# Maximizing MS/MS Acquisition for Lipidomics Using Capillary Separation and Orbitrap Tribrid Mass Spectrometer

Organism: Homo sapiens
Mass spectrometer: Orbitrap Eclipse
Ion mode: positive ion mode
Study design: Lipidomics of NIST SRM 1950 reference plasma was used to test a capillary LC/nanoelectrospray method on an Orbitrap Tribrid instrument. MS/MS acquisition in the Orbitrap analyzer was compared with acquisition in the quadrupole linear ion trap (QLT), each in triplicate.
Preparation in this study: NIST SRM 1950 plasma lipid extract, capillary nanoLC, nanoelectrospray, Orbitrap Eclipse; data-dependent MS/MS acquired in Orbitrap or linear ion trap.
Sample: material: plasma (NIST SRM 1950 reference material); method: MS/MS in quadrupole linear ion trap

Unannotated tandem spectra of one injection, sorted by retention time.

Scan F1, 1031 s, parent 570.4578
89.0800:100 133.0440:97 184.0420:92 104.1411:58 371.0891:50 95.0340:43 109.1241:39 85.0490:37 71.0741:36 177.0271:33 97.0911:30 141.9931:24 123.1020:23 225.1091:21 68.9230:19 83.0851:19 87.9930:19 80.9840:19 552.3000:18 111.1110:18 135.1250:17 125.0860:16 511.3060:15 121.1470:15 67.0751:14 471.4410:11 467.2511:9 73.0801:9

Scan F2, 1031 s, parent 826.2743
104.0691:100 184.0191:64 487.2520:64 86.0650:26 146.9761:24 488.2770:24 582.2700:21 546.7740:19 525.1490:18 546.4270:18 487.8351:14 507.3501:12 526.1171:10 717.6610:9 546.1130:9 235.0040:9 744.0651:9 523.3491:8 284.1130:8 488.7230:7 585.6120:7 489.4621:7 310.0601:7 283.0191:7 82.8810:7 643.4890:7 524.1600:6 340.3340:6

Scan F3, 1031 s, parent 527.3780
184.1210:100 186.0690:69 185.0880:60 509.4060:43 106.1271:20 187.0750:16 87.0891:4 107.1171:4 344.3351:4 507.4380:3 60.0360:3 343.3411:3 450.3541:3 260.1000:2 342.3451:2 125.0031:2 259.1840:2 261.0981:1 258.2020:1

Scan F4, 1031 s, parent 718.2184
184.0450:100 241.1640:89 240.1460:71 109.0731:36 123.1200:27 95.0790:23 97.0501:21 104.0860:18 660.3390:15 80.9881:15 124.0210:14 198.0090:12 185.1600:12 96.1060:12 202.1371:11 568.8850:11 545.8890:11 471.7191:9 486.0471:9 102.1000:8 513.9200:8 517.8290:8 477.3110:8 476.7500:8 386.0950:7 180.0650:7 528.7400:7 331.8440:7

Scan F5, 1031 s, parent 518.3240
159.0141:100 381.3000:92 459.3300:13 265.2610:8 104.1340:7 441.2860:3 56.9860:2 117.0601:2 399.2900:2 247.3000:2 95.1130:1 135.1510:1

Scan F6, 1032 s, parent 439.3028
95.0660:100 383.2071:63 299.2201:51 109.0890:50 421.2861:43 70.9720:40 132.9470:33 56.9560:31 327.0250:30 80.9980:28 85.1101:21 97.0551:20 83.1170:20 403.2531:20 203.1010:20 239.1251:19 365.2730:19 151.0301:18 379.2420:18 239.9110:18 89.1181:16 121.1241:15 397.2151:14 285.2201:14 412.3730:14 111.0791:12 163.1080:12 69.0190:12

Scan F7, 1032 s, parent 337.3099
81.0420:100 95.0611:87 82.9700:76 109.0950:65 68.9891:52 123.0850:52 56.9361:51 97.0880:48 281.1140:44 66.9630:33 319.2340:31 87.0240:29 121.0150:28 70.9690:24 133.0380:22 151.0131:21 137.0400:21 249.2920:20 277.1551:18 55.0230:18 149.0401:18 189.0901:17 263.0560:17 163.1720:15 192.9661:14 301.2780:14 224.9610:14 177.1111:13

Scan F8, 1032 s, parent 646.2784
184.0470:100 104.0910:57 226.0370:43 506.2490:23 485.3620:22 506.5670:17 305.8010:16 86.0660:15 306.1110:15 288.8801:14 463.3130:10 101.9970:8 146.9241:6 587.4410:6 166.9471:6 340.3231:6 346.2180:5 195.0520:4 595.7410:3 345.8920:3 312.2551:3 84.0270:3 290.0261:3 345.1001:3 124.9831:3 247.0430:3 285.1860:3 628.4470:3

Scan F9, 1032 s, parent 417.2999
148.9801:100 69.0350:49 134.9760:40 399.3750:39 95.1220:38 120.0421:36 361.0900:30 121.0821:28 381.2541:27 71.0101:26 83.0790:24 109.0540:23 81.0200:23 163.0290:19 57.0271:17 123.1380:16 233.1310:16 143.1000:16 389.1841:16 247.2401:15 97.1230:15 191.1030:15 305.1651:14 287.2560:14 85.1061:14 313.2931:13 93.0080:12 219.1500:12

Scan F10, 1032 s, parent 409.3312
95.0480:100 83.0691:86 69.0881:77 293.2480:76 81.0561:71 109.0810:58 195.0941:57 89.0350:55 57.0021:41 133.0470:40 196.0740:39 123.0680:38 135.1691:37 67.0290:36 111.0701:31 54.9910:30 121.1291:28 71.0520:25 275.3200:24 353.2990:19 149.1010:18 391.3320:17 107.0861:16 93.0380:15 90.0730:15 151.0570:14 137.1110:13 163.1101:10

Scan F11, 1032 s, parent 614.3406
487.3781:100 104.1311:66 546.4060:58 473.4060:14 133.1500:13 89.0431:9 85.9510:5 177.0931:5 486.9281:4 465.4920:3 146.9280:2 341.2580:2 465.0530:2 357.1381:2 71.0320:2 183.9590:2 87.0510:2 96.0610:1 287.9861:1 203.1430:1 115.0510:1 159.0400:1 488.3361:1 415.2110:1 465.8540:1 131.0980:1 202.8110:1 525.1370:1

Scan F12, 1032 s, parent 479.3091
202.1230:100 88.9670:63 123.1180:50 133.1330:48 227.1211:46 284.0670:38 184.1660:36 242.1520:36 88.0501:35 298.0230:34 285.1330:32 81.0230:31 371.9601:29 335.2501:28 301.9900:27 299.9200:26 443.3980:26 461.3180:24 334.7760:23 168.1061:21 71.0940:21 240.2121:20 149.0330:20 86.0420:20 224.9670:18 166.9990:18 222.8790:17 221.1130:17

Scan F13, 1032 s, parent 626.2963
580.2900:100 524.2990:88 281.9531:68 283.3230:40 314.0131:34 239.0520:27 225.0161:21 221.0240:17 415.4000:17 272.0230:15 151.0700:14 241.1131:13 226.9500:12 296.0700:12 295.1810:12 225.9541:12 506.3730:12 300.0250:11 299.1300:11 240.1260:9 297.1071:9 223.0741:9 521.2540:9 222.1060:9 330.0350:9 255.9290:8 254.9091:8 184.0730:8

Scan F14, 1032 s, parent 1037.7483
707.6840:100 721.5030:84 104.1241:54 881.1630:32 937.7400:32 449.9400:27 353.3010:27 707.2820:26 893.7610:26 708.0740:25 623.2030:23 983.6040:22 506.8141:22 854.8981:22 721.1310:21 634.1730:20 353.7350:20 704.9950:19 506.4670:17 183.9870:17 227.1800:16 918.5021:16 259.9410:15 1019.7260:15 231.0640:15 588.3541:15 524.3240:15 86.0830:13

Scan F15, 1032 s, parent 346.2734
56.9791:100 81.0471:76 85.0191:70 95.0970:64 67.0900:52 329.3730:52 123.1320:50 88.9560:44 93.0911:42 68.9790:41 122.1480:41 82.9111:40 96.9550:38 71.0360:38 149.0361:37 81.9720:36 106.9560:35 135.0481:35 173.0750:34 109.0800:32 99.0400:30 121.1400:30 78.9871:29 291.1410:28 132.9801:27 319.0681:27 145.0630:27 259.2230:26

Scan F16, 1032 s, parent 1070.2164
487.2810:100 104.1271:81 488.2940:37 546.3450:35 547.3980:12 341.2520:10 146.9111:6 487.8030:4 184.0920:3 488.9200:1 443.3530:1 539.4301:1 444.2291:1

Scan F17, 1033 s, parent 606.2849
322.0171:100 267.9861:79 262.9000:32 86.0660:19 284.0130:19 102.1090:14 184.0390:12 553.2651:11 535.1671:11 494.0431:8 294.0291:7 518.2680:6 588.3680:4 208.9480:4 237.9811:4 269.9460:4 516.1451:4 452.2700:3 558.2261:3 266.9740:3 333.1941:2 323.0380:2 501.2800:2 487.1080:2 240.1370:2 514.1870:2 251.9500:2 324.0860:2

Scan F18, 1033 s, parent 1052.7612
184.1050:100 524.4250:56 529.4800:54 506.4360:14 511.5290:13 258.1040:3 125.0441:2 341.3330:2 346.4171:1 528.4870:1 525.5140:1 538.4221:1

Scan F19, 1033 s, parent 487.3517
341.4120:100 147.0141:87 346.3740:18 443.3340:17 409.4040:8 176.9651:5 56.9771:4 95.1270:4 363.2480:3 97.1031:3 81.0461:2 285.3140:2

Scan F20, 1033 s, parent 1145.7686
184.0640:100 524.3500:24 104.1131:21 622.3771:20 506.3980:5 86.0420:4 124.9120:3 198.0941:1 447.4780:1 341.3000:1

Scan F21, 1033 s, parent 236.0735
219.0630:100 180.0010:52 141.0160:46 95.0290:44 57.0111:44 57.9280:21 179.0950:17 105.0630:12 77.0281:12 218.1650:11 59.0410:10 158.8681:7 95.9320:7 104.0351:7 221.1030:6 208.0461:6 121.0311:5 194.1471:5 42.9301:5 112.9681:5 102.1141:5 93.0691:5 124.1080:4 119.8670:4 193.1231:4 119.1460:4 166.0490:4 135.0380:4

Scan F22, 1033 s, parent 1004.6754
104.0660:100 482.4220:47 183.9630:45 524.2610:35 524.6810:15 349.3680:14 482.1151:14 506.3940:14 728.5990:11 474.2660:11 113.0660:9 182.9610:9 480.5870:8 775.3850:8 101.1011:7 987.4130:7 496.3370:7 812.3741:7 379.3521:7 987.7450:6 902.6670:6 902.3340:6 525.1750:6 945.4790:6 207.0440:6 439.5070:5 487.3621:5 363.0221:4

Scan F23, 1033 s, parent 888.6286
184.0511:100 104.1111:26 428.9090:21 125.0210:21 759.2971:16 446.0520:16 478.2901:15 488.9671:13 546.3910:12 604.1390:11 841.6241:11 750.5320:10 782.3810:10 284.9710:10 506.4410:10 533.5920:9 453.5571:9 445.1080:9 306.2970:9 870.6931:9 86.9250:8 754.3240:8 266.9980:8 591.3900:8 336.2770:7 546.0891:7 284.1330:7 808.0710:6

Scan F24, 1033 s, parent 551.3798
492.3330:100 239.0500:75 184.0511:59 240.0110:49 221.0380:45 225.1051:38 221.9870:32 300.0570:24 296.1750:22 299.1190:22 226.0430:19 167.0370:18 149.0100:18 295.1260:16 370.1320:14 184.9540:14 86.0651:11 369.0840:11 285.1251:11 284.0481:11 168.0241:10 146.8891:9 282.0700:8 356.0540:8 346.1910:7 533.4270:7 91.0290:6 149.9580:6

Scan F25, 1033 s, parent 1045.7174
184.0341:100 104.0441:75 522.3491:47 524.4550:45 504.3011:15 506.3181:7 124.9040:4 521.1990:3 341.4040:3 526.6970:3 525.4760:2 525.1730:2 185.1420:2 520.4620:2 258.1250:2 538.3690:1 198.0481:1 339.3530:1

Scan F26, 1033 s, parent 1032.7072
104.1270:100 487.2810:76 508.3760:60 506.5210:36 509.3140:35 184.1540:33 183.8360:19 546.5051:18 524.2490:16 86.0670:12 475.5360:11 561.0891:10 888.1090:10 849.7310:10 87.0520:8 485.2881:7 275.1940:7 508.7830:6 231.1470:5 167.1070:5 109.0480:5 118.0840:4 434.8361:4 404.7920:4 965.6420:3 524.6090:3

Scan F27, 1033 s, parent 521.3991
184.1320:100 185.0120:28 503.4030:21 105.1220:18 86.1221:7 123.0731:4 485.3420:4 159.0540:4 111.0920:4 382.4030:3 384.2451:3 160.9561:3 160.0230:3 284.7260:3 450.2520:2 338.2090:2 485.7500:2 298.9970:2 81.0671:2 83.0361:2 189.1281:2 151.1270:2 254.8611:2 135.1741:2 245.0561:2 102.0170:2 223.0870:2 97.0960:2

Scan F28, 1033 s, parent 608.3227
184.0130:100 506.4090:13 562.2911:9 86.0930:7 503.2740:5 447.2000:4 477.2900:4 268.0261:2 323.1260:2 323.8980:2 263.9460:2 102.0630:1 298.9120:1 341.2330:1 240.0360:1 264.9350:1 236.9020:1 184.8600:1 226.0531:1 224.9140:1

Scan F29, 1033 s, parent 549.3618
490.2450:100 104.1050:49 489.2830:27 105.1090:23 86.0321:7 184.1070:7 146.9010:5 344.4210:3 283.1200:3 531.3680:3 87.0630:3 342.2491:2 148.9711:2 513.4230:2 185.0630:2 164.9711:1 446.2680:1 495.2951:1 488.1030:1 343.2300:1

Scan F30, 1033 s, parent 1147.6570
184.0760:100 104.1360:58 524.4080:50 506.3411:15 185.0800:9 623.3470:7 86.0860:6 186.1790:6 525.0870:5 525.4530:4 124.9730:4 624.7491:3 535.0801:2 623.6600:2 507.2240:2 281.9651:2 105.1020:2 487.1860:2 506.7561:1 622.3990:1 525.9590:1 375.2080:1 337.9330:1 689.4630:1 341.0970:1 506.0161:1 696.2540:1 624.1630:1

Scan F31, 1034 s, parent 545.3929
104.0730:100 184.0430:97 185.0550:31 527.4990:26 105.0080:26 486.3780:22 86.1160:12 286.2191:11 94.9911:9 123.0901:8 80.9431:6 399.2480:6 412.1510:6 509.3870:6 202.0561:5 109.1310:5 527.1530:5 381.1470:5 96.9900:4 341.1610:4 175.2051:4 121.1641:4 510.3210:4 398.3870:4 82.9780:4 106.9820:3 284.9840:3 133.0581:3

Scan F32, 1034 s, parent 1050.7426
184.0531:100 104.1391:86 526.4250:57 525.3980:56 184.9991:30 527.4510:27 524.4160:27 186.0681:14 507.4290:14 508.3980:13 509.4150:7 506.4250:6 125.0171:3 342.3870:2 258.1570:2 187.0660:2 343.3430:1 341.3260:1 540.4440:1

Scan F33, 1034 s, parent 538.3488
198.1510:100 184.0901:70 104.1161:47 118.1060:31 301.1431:31 299.1071:24 341.3491:17 417.1350:16 520.3180:13 86.0970:12 300.0270:10 346.8321:10 338.3101:9 148.9890:8 300.6800:8 167.0520:7 281.1991:6 503.4290:5 283.1650:4 87.0210:4 88.9990:3 298.6950:3 361.1041:3 347.2780:3 72.9220:3 505.0771:3 224.9951:3 116.1521:3

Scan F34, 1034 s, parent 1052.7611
104.1070:100 184.1060:45 530.3280:29 471.3190:23 529.4410:15 105.1050:14 185.0840:12 531.2040:12 531.5770:12 472.2961:12 525.6160:11 524.3240:10 530.6490:10 524.7031:7 525.2590:7 506.3311:7 508.3360:5 283.0831:4 995.9210:4 469.5590:3 526.8460:3 197.9581:3 469.1541:3 512.1801:3 526.1130:3 511.5500:3 526.4810:3 487.4731:2

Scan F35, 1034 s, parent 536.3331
299.0020:100 414.9991:27 184.1030:24 104.0831:20 148.9860:18 116.1100:15 167.0000:14 196.0120:13 281.0210:11 345.0851:10 358.8950:8 239.1740:8 518.3850:7 344.7670:6 221.0841:6 223.0700:5 72.9521:5 502.9670:4 359.3101:3 91.0110:3 225.1150:3 98.0700:2 340.9341:2 201.9941:2 245.1660:2 123.1581:2 503.3900:2 507.3160:2

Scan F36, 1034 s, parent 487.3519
342.3391:100 146.8871:91 444.2960:17 341.3540:12 347.4231:12 147.9460:9 410.3370:6 176.9521:5 71.0781:4 57.0411:3 95.1080:3 364.3510:3 470.3620:3 109.1370:2 97.1060:2 341.9050:2 346.2511:2 67.0411:2 337.3270:2 123.1581:2 268.2820:2 164.9491:1 453.2960:1 80.9440:1 221.0540:1 285.3130:1 62.0451:1 135.0920:1

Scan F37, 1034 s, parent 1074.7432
104.1140:100 487.2921:69 492.2801:55 184.0060:32 551.3721:19 546.3990:19 524.4040:9 506.4830:9 490.2530:7 105.1220:7 488.3050:7 489.1870:7 550.2671:6 341.2810:5 147.0610:5 491.1841:4 492.7560:4 185.0940:3 87.1160:3 548.4901:3 379.0360:2 701.2700:2 342.2570:2 334.9410:2 525.2600:2 491.6920:2 547.6310:2 346.6690:2

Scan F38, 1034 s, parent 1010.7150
104.0730:100 506.4880:38 487.3711:33 524.4011:30 611.1640:22 549.1721:18 447.1591:15 341.2121:14 331.0510:14 105.0760:14 340.2910:13 568.3730:13 671.8540:13 590.4270:11 184.0340:11 467.2971:11 271.1090:9 611.5450:9 120.0620:9 904.4291:9 215.9511:9 568.0140:9 547.2170:8 992.6170:8 581.5140:8 267.1690:8 305.1160:7 488.2790:7

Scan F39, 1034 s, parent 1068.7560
184.0450:100 86.0870:72 105.0951:51 487.1930:48 545.4150:43 488.2440:38 544.4401:36 546.2740:31 544.0411:31 486.3611:31 185.0360:25 485.1981:25 262.0230:23 202.8360:18 507.3600:15 198.1560:13 547.3410:13 525.4170:12 506.3481:11 358.8820:11 341.2270:10 488.6970:10 147.0141:10 239.8170:9 525.9250:9 514.6620:9 544.7470:8 525.0941:8

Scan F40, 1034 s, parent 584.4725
89.0140:100 133.0470:100 531.1890:46 340.3990:45 371.1700:40 184.0511:32 104.0350:25 525.3630:24 513.2910:18 285.1550:17 177.0870:17 528.1690:16 123.1511:14 327.1131:13 317.9451:13 102.0750:13 285.9841:13 507.5060:12 81.0990:11 284.2250:8 335.7220:8 506.1900:8 283.2160:8 512.2430:7 223.2690:7 566.2750:7 166.1221:6 427.3170:6

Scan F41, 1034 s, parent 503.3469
298.9740:100 309.2131:68 121.0660:56 485.5180:51 415.2970:43 149.0540:42 167.0320:40 344.9931:34 133.0481:34 447.1941:29 414.8831:28 95.0930:28 205.2421:28 181.1050:25 71.0451:25 137.0970:24 360.1050:24 255.1580:23 280.9671:21 359.2050:20 383.4080:20 467.3371:19 165.1830:18 89.0000:18 341.0580:18 485.0480:17 409.2490:17 176.9930:16

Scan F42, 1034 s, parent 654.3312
638.3071:100 582.3270:56 526.1660:11 353.1520:11 581.4200:9 184.0930:9 354.2960:8 525.2080:5 531.3331:5 123.0600:4 637.6130:4 104.0241:3 382.9680:3 181.1371:3 197.0470:3 201.9881:3 295.3440:3 369.3020:3 524.4630:2 363.1200:2 524.1380:2 432.7810:2 499.5170:2 332.1980:2 219.0390:2 328.3631:2 183.0270:2 353.9370:2

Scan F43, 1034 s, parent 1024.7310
921.3920:100 262.0510:88 655.2140:50 203.0580:45 625.2750:41 184.0511:19 358.8970:15 263.0480:14 205.9840:14 389.2500:12 104.1280:11 599.1080:10 758.2830:10 624.2651:9 684.2680:9 501.1831:8 388.7840:7 146.9391:7 740.8310:6 525.2600:6 417.9220:6 341.1180:5 580.2330:5 526.2740:5 604.4100:5 356.7810:5 920.3960:5 386.2030:4

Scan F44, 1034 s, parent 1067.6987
104.1090:100 487.3370:13 184.1120:12 485.1740:11 105.0900:7 524.3220:6 544.5990:6 543.7441:5 506.2510:3 546.6230:3 544.2050:3 447.2750:3 198.1720:3 507.3780:3 546.2361:2 485.5860:2 506.5670:2 880.3340:2 483.3140:2 526.4330:2 543.0860:2 583.1680:1 983.4870:1 365.0161:1 538.4521:1 341.2510:1 484.3930:1 262.1060:1

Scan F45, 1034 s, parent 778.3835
184.0470:100 142.1231:49 632.2820:28 87.9921:22 394.0700:19 104.9970:17 725.7120:16 282.1300:15 124.1541:15 681.5860:13 83.0690:12 182.0980:12 173.0630:12 93.0570:12 284.7230:11 493.0740:11 511.8630:11 722.6770:11 660.4611:11 559.5001:11 518.4610:10 81.0920:10 516.7360:9 223.0390:9 386.6841:9 527.9570:8 363.6620:8 485.3280:8

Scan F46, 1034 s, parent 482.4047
341.3600:100 104.0940:78 184.0710:25 89.0490:19 133.0840:18 283.2200:13 56.9430:6 86.1230:5 85.1050:4 310.2890:4 95.0090:3 177.0640:3 285.3220:3 109.0350:3 80.9641:3 464.2281:2 59.9030:2 124.9960:2 97.0861:2 267.2650:2 123.0800:2 429.3540:2 465.2160:2 179.0040:2 170.0290:2 129.9180:1 153.1520:1 340.9110:1

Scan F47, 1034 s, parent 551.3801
524.3651:100 184.0090:95 104.0670:86 506.4431:49 281.9960:31 221.0950:27 239.0430:25 241.0090:24 493.2990:24 240.1030:16 185.0580:15 223.0480:15 86.0810:15 105.0910:14 299.0581:14 225.0370:14 227.0231:13 314.0440:11 148.9910:10 167.0470:10 295.1100:10 222.1151:9 226.0210:9 297.1110:8 286.1220:8 534.3130:8 256.0001:8 492.2010:7

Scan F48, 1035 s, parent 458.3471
127.0500:100 109.1151:26 308.2720:23 458.3451:7 165.0111:3 203.0451:3 367.1650:2 83.0970:2 195.1840:2 70.9981:2 402.3410:2 121.0851:2 315.1300:2 133.0060:2 385.2080:1 56.9530:1 194.1980:1 66.9610:1 423.3940:1 441.2540:1 68.9800:1 221.1821:1 139.1450:1 185.1420:1 88.9550:1

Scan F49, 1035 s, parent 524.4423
341.3490:100 106.0321:77 258.1320:61 86.9710:34 447.3000:15 240.1940:5 100.0590:4 311.3890:4 199.1310:4 96.8750:3 61.0770:3 98.0180:2 258.7980:2 95.9660:2 285.3270:2 185.9120:1 98.8650:1 71.9240:1 110.1460:1 267.2791:1

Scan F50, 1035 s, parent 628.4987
526.2430:100 582.3800:80 89.0791:35 104.1281:35 283.8200:29 133.0650:27 284.1960:23 270.2800:18 523.2230:17 315.9020:14 316.2881:14 525.1960:14 86.0570:12 415.3210:11 273.9190:11 331.9510:10 506.4750:9 555.3640:9 283.1041:9 285.0880:9 105.0590:8 177.0960:8 221.1060:7 326.1580:7 184.2380:6 227.0750:6 552.2350:6 297.9760:6

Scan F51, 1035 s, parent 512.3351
89.0691:100 133.1040:85 184.0700:77 459.4770:70 327.2850:67 88.0980:43 494.3170:38 123.1381:31 87.0571:31 245.9991:25 256.1771:24 202.2141:24 441.3300:24 284.7170:23 184.9291:23 312.3040:21 86.0651:20 85.0481:19 57.0270:18 453.4890:17 257.1920:17 477.3160:16 173.0210:16 95.0371:15 285.1291:15 142.0740:14 186.1721:13 258.0700:13
